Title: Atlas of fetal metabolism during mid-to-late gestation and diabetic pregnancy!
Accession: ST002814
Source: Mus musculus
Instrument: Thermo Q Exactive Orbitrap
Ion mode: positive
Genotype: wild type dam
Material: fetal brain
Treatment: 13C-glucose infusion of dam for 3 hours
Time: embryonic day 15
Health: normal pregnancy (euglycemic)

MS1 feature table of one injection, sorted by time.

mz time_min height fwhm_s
176.8583 18.95 1.2e4 20
733.6697 18.95 1.2e4 38
803.6241 18.95 1.1e4 24
811.6121 18.95 1.1e4 27
154.9174 18.95 1.0e4 27
480.7383 18.95 1.0e4 14
138.9628 18.95 9.9e3 20
138.9007 18.95 9.3e3 20
350.0056 18.95 9.0e3 45
580.6980 18.95 8.3e3 27
200.9205 18.95 8.2e3 62
280.8432 18.95 7.8e3 62
78.9746 18.95 7.6e3 30
780.6086 18.95 7.3e3 38
860.5919 19.01 2.3e4 34
436.7234 19.01 1.3e4 34
174.8953 19.01 1.3e4 31
650.6882 19.01 1.2e4 52
840.6085 19.01 1.2e4 52
792.6352 19.01 1.2e4 31
250.0628 19.01 1.0e4 58
619.6876 19.01 9.9e3 28
791.6342 19.01 9.7e3 27
753.6465 19.01 9.4e3 31
962.5440 19.01 8.3e3 27
153.9572 19.07 2.6e4 93
250.1558 19.13 1.0e4 72
719.6435 19.13 8.7e3 49
147.1680 19.19 7.2e3 97
118.1202 19.36 6.9e3 101
113.0709 19.36 5.4e3 171
167.1061 19.36 4.6e3 18
212.0104 19.42 3.1e4 14
133.0968 19.42 8.6e3 143
176.8500 19.42 8.0e3 27
128.0703 19.42 6.4e3 219
89.0712 19.42 5.0e3 198
198.0064 19.42 5.0e3 41
144.1379 19.48 4.5e3 18
372.7766 19.53 1.1e4 38
342.1685 19.53 4.4e3 21
212.0588 19.59 4.3e4 75
336.8091 19.59 1.9e4 69
418.7543 19.59 1.1e4 41
212.0704 19.59 8.8e3 32
374.7742 19.59 5.8e3 20
151.0861 19.59 5.1e3 123
456.7200 19.59 4.9e3 17
462.1438 19.59 4.5e3 56
342.8265 19.59 4.4e3 31
280.8266 19.59 4.0e3 14
454.7224 19.65 9.9e3 34
118.1001 19.65 7.1e3 174
228.8847 19.65 5.8e3 28
376.8007 19.65 5.6e3 24
300.2005 19.65 4.9e3 69
180.1013 19.65 4.2e3 69
290.8309 19.71 1.4e4 34
332.7873 19.71 1.2e4 38
212.8512 19.71 9.0e3 41
236.8626 19.71 8.1e3 34
520.6926 19.71 8.1e3 31
256.8619 19.71 6.0e3 27
292.8290 19.71 5.9e3 24
414.7875 19.71 5.6e3 13
440.7455 19.71 4.5e3 13
212.1302 19.76 3.9e4 13
250.8424 19.76 2.7e4 41
234.8643 19.76 2.1e4 38
438.7487 19.76 1.1e4 27
446.7921 19.76 5.7e3 17
212.9111 19.76 5.6e3 24
404.7767 19.76 4.3e3 27
207.0722 19.76 4.0e3 21
152.9196 19.82 2.5e4 86
274.8573 19.82 2.0e4 24
238.8903 19.82 1.8e4 34
316.8140 19.82 1.5e4 27
332.8405 19.82 1.4e4 31
356.8023 19.82 1.3e4 31
320.8355 19.82 1.2e4 76
410.8180 19.82 1.2e4 24
250.8958 19.82 1.2e4 38
406.8383 19.82 7.8e3 14
294.8848 19.82 6.5e3 24
212.0677 19.82 6.3e3 24
235.9022 19.82 6.1e3 59
346.8358 19.82 5.7e3 14
252.8401 19.82 5.4e3 20
282.8798 19.82 5.3e3 14
276.8552 19.82 5.2e3 17
177.0541 19.82 5.0e3 49
253.1464 19.82 4.6e3 49
135.0801 19.82 4.4e3 63
113.0597 19.82 4.1e3 17
218.8908 19.87 3.0e4 24
235.9560 19.87 1.0e4 45
196.8776 19.87 1.0e4 28
366.8203 19.87 1.0e4 21
372.8619 19.87 9.8e3 24
422.7742 19.87 8.9e3 24
428.8206 19.87 8.1e3 21
316.8671 19.87 7.7e3 27
328.8730 19.87 7.3e3 24
398.8137 19.87 5.1e3 14
211.0665 19.87 4.4e3 25
212.1739 19.93 3.4e4 27
266.8646 19.93 2.3e4 28
234.8689 19.93 2.3e4 24
211.9565 19.93 1.5e4 34
258.8833 19.93 1.4e4 31
394.8446 19.93 1.3e4 28
328.8643 19.93 1.2e4 28
220.8889 19.93 1.1e4 24
244.8825 19.93 1.0e4 24
212.9402 19.93 7.8e3 35
244.9243 19.93 6.3e3 24
371.9876 19.93 5.9e3 14
213.1318 19.93 4.3e3 21
144.9270 19.99 2.3e5 38
142.0261 19.99 3.1e4 52
178.9024 19.99 2.3e4 42
272.0318 19.99 2.0e4 35
146.9251 19.99 1.6e4 42
219.9287 19.99 1.3e4 35
234.9218 19.99 1.3e4 35
312.8987 19.99 1.2e4 39
300.8403 19.99 1.2e4 28
222.9164 19.99 1.2e4 28
290.9168 19.99 1.0e4 46
228.0059 19.99 8.1e3 28
200.9346 19.99 8.1e3 31
454.8107 19.99 7.9e3 28
350.8466 19.99 6.4e3 18
128.1067 19.99 5.9e3 212
306.8571 19.99 4.8e3 14
500.8672 19.99 4.6e3 21
322.9016 19.99 4.5e3 25
228.9094 19.99 4.3e3 21
209.0682 20.05 7.2e4 90
212.0135 20.05 4.5e4 66
202.9172 20.05 3.0e4 39
136.9458 20.05 2.3e4 39
289.9328 20.05 1.8e4 42
242.9095 20.05 1.3e4 39
250.8906 20.05 1.3e4 39
158.9215 20.05 1.0e4 46
308.8808 20.05 6.7e3 25
312.8903 20.05 6.0e3 42
278.9111 20.05 5.4e3 25
99.0554 20.05 4.7e3 171
313.9324 20.05 4.6e3 25
152.9233 20.05 4.4e3 14
277.1981 20.05 4.1e3 28
138.9436 20.05 3.9e3 25
290.9087 20.05 3.7e3 14
184.9194 20.11 5.1e4 39
218.8949 20.11 2.9e4 52
356.8883 20.11 1.3e4 39
434.8660 20.11 9.5e3 56
367.9098 20.11 9.1e3 46
284.8661 20.11 9.1e3 46
218.0416 20.11 6.4e3 32
204.9149 20.11 6.3e3 32
334.8723 20.11 4.2e3 28
390.8757 20.17 1.2e4 42
212.0731 20.17 1.1e4 81
180.9036 20.17 8.6e3 49
144.0425 20.17 6.5e3 191
189.1480 20.17 3.8e3 21
212.1769 20.23 5.4e4 21
212.0805 20.23 1.9e4 77
438.8373 20.23 1.0e4 88
378.8719 20.23 9.7e3 105
212.1235 20.28 1.2e4 25
271.2255 20.34 5.1e3 35
213.0640 20.40 4.8e3 71
82.0140 20.40 4.7e3 18
164.0911 20.46 8.2e3 219
226.1066 20.46 4.0e3 35
164.9295 20.52 1.2e4 167
212.1205 20.52 8.3e3 90
240.0472 20.52 7.5e3 157
175.1184 20.52 7.1e3 208
342.1685 20.52 5.1e3 164
206.1383 20.52 5.0e3 32
283.2811 20.52 4.7e3 39
274.9351 20.52 4.3e3 63
141.1018 20.52 3.8e3 45
100.0394 20.52 3.7e3 56
168.9455 20.58 4.2e4 174
218.9478 20.58 1.9e4 160
226.9355 20.58 1.6e4 160
212.1153 20.58 1.2e4 83
384.9037 20.58 7.6e3 153
445.1632 20.58 5.7e3 98
275.9770 20.58 5.1e3 108
191.0269 20.58 4.3e3 31
440.8731 20.58 3.9e3 60
212.1301 20.64 5.2e4 38
